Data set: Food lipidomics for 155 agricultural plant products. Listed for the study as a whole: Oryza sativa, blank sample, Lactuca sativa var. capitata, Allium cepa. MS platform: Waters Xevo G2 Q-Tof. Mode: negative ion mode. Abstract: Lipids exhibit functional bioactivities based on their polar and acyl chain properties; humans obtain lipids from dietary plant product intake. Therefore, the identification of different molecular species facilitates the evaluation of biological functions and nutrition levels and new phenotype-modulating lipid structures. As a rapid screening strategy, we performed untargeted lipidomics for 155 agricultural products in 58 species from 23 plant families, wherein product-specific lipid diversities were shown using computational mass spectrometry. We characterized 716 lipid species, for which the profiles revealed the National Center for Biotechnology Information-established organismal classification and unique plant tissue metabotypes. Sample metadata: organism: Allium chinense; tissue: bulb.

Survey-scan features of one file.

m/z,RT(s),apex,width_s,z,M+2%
136.893,394,2.3e2,5,-,-
686.465,394,6.6e2,2,-,-
733.437,394,5.8e2,4,-,-
144.924,395,6.4e2,6,-,-
750.346,395,6.3e2,5,1,-
625.480,395,5.4e2,4,-,-
748.352,395,4.0e2,4,-,-
752.361,395,2.5e2,5,-,-
767.362,396,6.4e2,6,1,81
107.023,396,5.0e2,5,-,-
741.674,396,4.3e2,5,-,-
685.485,396,3.2e2,6,-,-
730.654,396,3.9e2,3,-,-
320.722,396,3.1e2,5,-,-
221.845,396,2.5e2,5,-,-
723.407,396,2.4e2,3,-,-
255.828,397,4.4e2,5,-,-
545.496,397,5.7e2,5,-,-
645.471,397,3.8e2,4,-,-
182.837,397,2.7e2,5,-,-
887.701,398,4.0e2,5,1,-
257.817,398,3.7e2,4,-,-
200.859,398,2.2e2,4,-,-
119.023,399,3.6e2,3,-,-
144.882,399,6.9e2,7,-,-
741.681,399,5.7e2,3,-,-
219.848,399,4.4e2,4,-,-
146.964,400,6.2e2,4,-,-
696.472,400,5.1e2,6,-,-
137.010,400,2.9e2,1,-,-
120.058,400,2.3e2,2,-,-
123.058,400,2.0e2,2,-,-
221.841,401,4.0e2,4,-,-
888.686,401,3.5e2,2,-,-
673.484,401,5.5e2,7,-,-
699.500,402,4.0e2,2,-,-
101.936,402,3.1e2,4,-,-
693.455,402,2.6e2,1,-,-
669.438,402,2.2e2,3,-,-
130.046,402,2.1e2,1,-,-
199.806,402,3.9e2,1,-,-
758.463,402,3.1e2,1,-,-
318.714,402,1.9e2,2,-,-
197.809,403,4.0e2,1,-,-
756.448,403,2.5e2,2,-,-
124.054,403,2.0e2,2,-,-
106.041,403,2.7e2,2,-,-
243.953,403,2.4e2,2,-,-
699.493,403,3.4e2,1,-,-
219.841,403,4.8e2,1,-,-
221.845,403,3.9e2,2,-,-
259.818,403,2.3e2,3,-,-
191.027,403,1.8e2,2,-,-
195.811,404,5.7e2,4,-,-
261.889,404,1.8e2,3,-,-
130.041,404,3.3e2,1,-,-
142.881,404,2.5e2,3,-,-
699.511,404,2.1e2,2,-,-
734.457,404,1.9e2,2,-,-
698.492,405,5.6e2,3,-,-
221.841,405,4.5e2,1,-,-
1445.957,405,3.6e2,2,1,57
136.051,405,2.1e2,2,-,-
195.805,405,4.9e2,2,-,-
133.012,405,2.2e2,2,-,-
674.482,405,2.0e2,4,-,-
146.876,405,1.9e2,2,-,-
697.484,406,5.8e2,10,-,-
121.040,406,4.4e2,2,-,-
255.823,406,2.7e2,4,-,-
146.966,406,3.0e2,3,-,-
219.846,407,6.4e2,11,-,-
587.512,407,5.7e2,2,-,-
221.847,407,4.0e2,3,-,-
182.836,407,2.7e2,3,-,-
699.493,407,2.2e2,3,1,-
322.716,408,6.7e2,10,-,-
588.507,408,2.4e2,3,-,-
672.466,409,5.0e2,2,-,-
762.497,409,2.7e2,2,-,-
146.036,409,2.2e2,2,-,-
201.954,409,2.0e2,2,-,-
320.716,410,5.4e2,6,-,-
762.510,410,2.6e2,2,-,-
191.020,410,2.3e2,3,-,-
134.895,410,2.3e2,5,-,-
627.532,410,2.2e2,2,-,-
739.472,410,1.8e2,3,-,-
696.477,410,5.8e2,5,-,-
221.844,410,4.3e2,1,-,-
142.883,410,4.1e2,5,-,-
101.933,410,3.2e2,3,-,-
159.973,410,2.7e2,1,-,-
255.816,410,2.7e2,3,-,-
674.483,411,1.9e2,3,-,-
199.806,411,4.4e2,2,-,-
134.039,411,2.2e2,1,-,-
480.496,412,6.2e2,3,-,-
761.501,412,2.8e2,2,-,-
320.710,412,4.2e2,3,-,-
146.968,412,3.7e2,2,-,-
142.888,412,2.6e2,4,-,-
136.051,412,2.0e2,2,-,-
148.050,413,1.9e2,2,-,-
159.978,413,2.6e2,1,-,-
758.451,413,4.6e2,2,-,-
672.464,413,6.8e2,3,-,-
669.456,413,2.5e2,3,-,-
318.713,414,2.2e2,3,-,-
119.946,414,2.0e2,3,-,-
101.937,414,4.8e2,2,-,-
613.549,414,2.6e2,2,-,-
102.934,414,1.9e2,2,-,-
191.022,414,2.8e2,2,-,-
200.853,414,2.1e2,2,-,-
697.475,414,6.7e2,3,1,-
485.281,414,3.4e2,3,-,-
146.034,414,3.0e2,2,-,-
142.882,415,3.8e2,3,-,-
124.052,415,2.3e2,1,-,-
195.812,415,6.0e2,4,-,-
924.705,415,2.5e2,2,-,-
696.470,416,5.8e2,1,-,-
221.842,416,3.4e2,4,-,-
299.202,416,4.5e2,2,-,-
1450.973,416,2.6e2,2,-,-
693.437,417,2.6e2,2,-,-
162.890,417,2.3e2,1,-,-
587.508,417,2.2e2,2,-,-
160.892,417,5.5e2,2,-,-
148.054,417,2.8e2,2,-,-
134.899,417,2.2e2,3,-,-
1471.963,417,5.8e2,1,-,-
322.714,418,5.1e2,7,-,-
221.847,418,4.0e2,2,-,-
101.933,418,2.3e2,4,-,-
199.805,418,6.0e2,2,-,-
669.450,418,4.9e2,2,-,-
142.887,418,4.6e2,3,-,-
137.034,418,2.8e2,1,-,-
123.054,418,2.4e2,4,-,-
696.455,418,1.9e2,2,-,-
1469.934,419,2.9e2,2,-,-
191.019,419,3.3e2,3,-,-
200.857,419,2.4e2,3,-,-
756.454,419,5.6e2,2,-,-
734.463,419,2.7e2,1,-,-
695.461,419,6.4e2,3,-,-
723.475,420,2.9e2,3,-,-
116.928,420,1.8e2,9,-,-
699.494,420,5.4e2,2,1,-
697.475,420,5.2e2,2,-,-
324.713,420,4.0e2,3,-,-
673.488,420,3.8e2,7,-,-
698.489,420,2.4e2,4,-,-
134.035,421,1.9e2,2,-,-
101.936,421,2.9e2,1,-,-
116.021,422,3.4e2,2,-,-
642.563,422,2.8e2,3,-,-
221.842,422,2.8e2,3,-,-
693.447,422,1.8e2,2,-,-
195.814,422,4.4e2,2,-,-
286.759,422,2.7e2,1,-,-
106.041,422,2.2e2,4,-,-
699.510,423,5.1e2,2,-,-
219.842,423,4.1e2,2,-,-
200.864,423,4.0e2,3,-,-
674.484,423,2.2e2,2,-,-
695.454,423,6.5e2,2,-,-
101.933,423,6.2e2,2,-,-
320.716,423,4.3e2,3,-,-
137.037,423,3.2e2,2,-,-
101.936,424,3.0e2,2,-,-
148.052,424,2.4e2,1,-,-
191.020,424,2.2e2,1,-,-
324.707,424,2.1e2,2,-,-
757.460,424,1.8e2,2,-,-
678.533,424,5.0e2,3,-,-
142.883,424,3.8e2,2,-,-
146.965,424,3.4e2,2,-,-
135.021,424,1.9e2,2,-,-
699.570,425,3.1e2,3,-,-
776.517,425,4.9e2,4,-,-
1469.945,425,2.5e2,2,-,-
146.878,425,1.9e2,2,-,-
199.804,425,5.0e2,4,-,-
1450.972,425,4.1e2,2,-,-
191.023,425,2.5e2,2,-,-
101.934,426,2.6e2,5,-,-
123.023,426,2.2e2,1,-,-
672.469,426,6.4e2,6,-,-
299.196,426,5.9e2,3,-,-
221.842,426,4.2e2,4,-,-
679.531,426,4.2e2,1,-,-
324.713,426,3.4e2,2,-,-
322.718,427,4.8e2,5,-,-
320.718,427,4.1e2,1,-,-
162.843,427,2.5e2,2,-,-
674.479,427,2.2e2,2,-,-
257.820,427,2.1e2,5,-,-
134.036,427,2.3e2,3,-,-
136.052,428,2.0e2,1,-,-
261.893,428,2.9e2,3,-,-
162.837,428,4.4e2,2,-,-
199.805,428,2.4e2,1,-,-
698.487,428,1.9e2,4,-,-
669.456,428,4.3e2,3,-,-
159.978,429,3.3e2,3,-,-
288.757,429,1.8e2,3,-,-
696.473,430,3.1e2,3,-,-
1424.966,430,4.1e2,1,-,-
243.895,430,2.8e2,4,-,-
401.929,430,1.9e2,3,-,-
1447.961,431,5.3e2,1,-,-
127.053,431,1.8e2,2,-,-
221.838,431,4.9e2,1,-,-
1423.965,431,3.0e2,5,-,-
123.053,431,3.6e2,1,-,-
696.465,431,2.8e2,2,-,-
219.845,432,6.6e2,10,-,-
1450.993,432,5.1e2,2,-,-
130.040,432,4.3e2,1,-,-
199.805,432,3.2e2,4,-,-
146.968,432,2.8e2,3,-,-
673.478,432,5.8e2,3,-,-
191.017,432,4.1e2,2,-,-
257.817,432,2.5e2,2,-,-
133.015,432,2.4e2,3,-,-
102.933,432,1.9e2,4,-,-
255.825,433,3.7e2,2,-,-
142.887,433,2.8e2,2,-,-
1448.965,433,3.0e2,3,-,-
101.930,433,2.6e2,4,-,-
324.710,433,5.6e2,1,-,-
674.487,433,2.2e2,2,-,-
255.822,434,3.6e2,1,-,-
221.843,434,5.7e2,3,-,-
136.052,434,2.6e2,1,-,-
144.924,435,2.2e2,3,-,-
1451.987,435,2.1e2,2,-,-
199.807,435,4.8e2,3,-,-
263.888,435,3.0e2,2,-,-
146.964,435,2.7e2,3,-,-
697.475,435,6.3e2,3,-,-
144.920,435,2.4e2,1,-,-
672.473,436,4.2e2,3,-,-
121.045,436,2.2e2,3,-,-
200.862,436,2.5e2,2,-,-
261.893,436,2.0e2,2,-,-
134.036,437,2.5e2,2,-,-
318.718,437,2.1e2,3,-,-
322.713,437,6.0e2,3,-,-
148.048,437,2.3e2,3,-,-
182.838,437,2.1e2,4,-,-
146.965,437,3.4e2,2,-,-
697.487,438,5.5e2,10,-,-
139.005,438,2.2e2,2,-,-
1449.991,438,4.6e2,3,-,-
144.881,438,4.0e2,3,-,-
142.883,438,3.3e2,4,-,-
1448.959,438,2.7e2,2,-,-
802.559,438,1.8e2,3,-,-
255.823,439,3.1e2,4,-,-
533.536,439,2.8e2,1,-,-
134.034,439,2.3e2,2,-,-
169.877,439,2.0e2,2,-,-
221.850,439,6.7e2,2,-,-
693.448,439,2.0e2,2,-,-
221.840,439,5.6e2,3,-,-
534.530,439,4.8e2,2,-,-
119.949,439,3.2e2,2,-,-
185.909,439,2.7e2,2,-,-
699.494,440,4.1e2,4,-,-
430.636,440,2.0e2,2,-,-
142.881,440,4.8e2,2,-,-
698.492,440,3.7e2,1,-,-
148.052,440,2.3e2,3,-,-
134.895,440,2.5e2,2,-,-
119.024,441,2.1e2,1,-,-
1449.953,441,3.3e2,3,-,-
263.894,441,2.6e2,3,-,-
101.932,441,2.1e2,2,-,-
587.468,441,3.1e2,2,-,-
731.451,442,4.0e2,2,-,-
696.466,442,3.0e2,3,-,-
130.042,442,2.1e2,3,-,-
507.512,442,4.5e2,1,-,-
159.978,442,3.2e2,5,-,-
219.847,443,6.2e2,2,-,-
106.041,443,2.6e2,2,-,-
107.027,443,2.1e2,1,-,-
320.714,443,6.2e2,2,-,-
255.820,443,2.9e2,2,-,-
187.942,443,2.6e2,3,-,-
299.200,444,6.0e2,1,-,-
159.896,444,2.0e2,2,-,-
611.540,444,5.4e2,2,-,-
162.841,444,3.6e2,2,-,-
699.492,444,3.3e2,5,-,-
693.452,444,1.9e2,2,-,-
696.457,445,4.2e2,3,-,-
177.912,445,2.2e2,1,-,-
672.471,445,5.1e2,2,-,-
148.049,445,2.0e2,2,-,-
697.474,445,5.1e2,3,1,-
324.713,445,3.8e2,4,-,-
357.868,445,3.2e2,2,-,-
612.538,446,3.2e2,3,-,-
124.048,446,4.6e2,2,-,-
734.466,446,4.4e2,2,-,-
199.807,446,3.9e2,3,-,-
1452.013,446,1.8e2,3,-,-
695.459,446,5.3e2,2,-,-
322.719,447,4.4e2,2,-,-
146.964,447,3.6e2,2,-,-
142.882,447,5.6e2,5,-,-
134.033,447,2.2e2,2,-,-
672.475,448,6.2e2,2,-,-
159.982,448,2.3e2,2,-,-
669.451,448,4.0e2,3,-,-
136.051,448,2.8e2,3,-,-
257.817,448,2.2e2,2,-,-
107.024,449,2.7e2,3,-,-
318.726,449,2.7e2,2,-,-
320.715,449,6.0e2,3,-,-
146.968,449,4.5e2,3,-,-
699.502,449,3.0e2,2,-,-
695.468,449,6.8e2,5,-,-
130.039,449,2.4e2,4,-,-
802.568,449,2.3e2,2,-,-
200.862,449,2.3e2,4,-,-
162.892,449,2.0e2,2,-,-
673.475,450,3.9e2,2,-,-
221.846,450,3.5e2,2,-,-
106.042,450,3.5e2,2,-,-
110.045,450,1.8e2,4,-,-
123.060,451,2.2e2,3,-,-
322.709,451,5.4e2,2,-,-
199.808,451,4.0e2,4,-,-
144.925,451,3.3e2,2,-,-
219.844,452,6.5e2,12,-,-
115.923,452,3.6e2,2,-,-
139.011,452,3.2e2,2,-,-
699.484,452,1.9e2,3,-,-
257.817,452,2.2e2,1,-,-
318.719,452,1.8e2,2,-,-
101.933,452,4.4e2,3,-,-
758.469,452,3.7e2,2,-,-
674.488,452,2.8e2,3,-,-
697.484,453,5.7e2,6,-,-
933.732,453,4.4e2,4,-,-
324.717,453,2.9e2,2,-,-
936.736,453,1.9e2,3,-,-
945.779,453,5.8e2,3,-,-
672.468,453,5.1e2,2,-,-
146.964,453,4.6e2,2,-,-
121.043,453,3.2e2,2,-,-
107.026,453,3.2e2,2,-,-
122.030,453,2.3e2,1,-,-
144.884,453,4.1e2,9,-,-
960.748,453,4.0e2,4,-,-
320.719,453,3.9e2,2,-,-
934.744,453,2.8e2,4,1,-
112.998,453,1.8e2,3,-,-
255.825,454,2.5e2,4,-,-
182.838,454,1.8e2,5,-,-
124.050,454,2.4e2,2,-,-
221.841,454,6.4e2,2,-,-
699.499,454,2.4e2,2,-,-
698.480,454,2.1e2,2,-,-
106.040,455,2.5e2,2,-,-
243.900,455,1.9e2,2,-,-
111.019,455,2.3e2,3,-,-
134.035,455,3.9e2,5,-,-
199.802,455,3.2e2,2,-,-
112.040,455,2.7e2,3,-,-
432.630,455,1.8e2,2,-,-
322.714,455,6.3e2,6,-,-
144.880,456,6.6e2,1,-,-
696.466,456,5.3e2,2,-,-
758.458,456,1.8e2,4,-,-
673.482,456,3.6e2,3,-,-
146.968,456,2.9e2,2,-,-
133.014,456,2.9e2,2,-,-
101.940,456,2.5e2,2,-,-
102.932,456,2.1e2,6,-,-
219.847,456,4.3e2,2,-,-
134.898,456,1.8e2,5,-,-
159.979,457,3.0e2,2,-,-
669.450,457,2.1e2,3,-,-
324.712,457,2.6e2,3,-,-
261.892,457,2.2e2,2,-,-
320.714,457,5.2e2,6,-,-
697.477,457,4.5e2,4,-,-
109.038,458,6.0e2,4,-,-
142.885,458,3.6e2,1,-,-
123.057,458,3.5e2,1,-,-
673.486,458,5.1e2,2,-,-
255.821,458,2.6e2,3,-,-
101.935,458,2.6e2,2,-,-
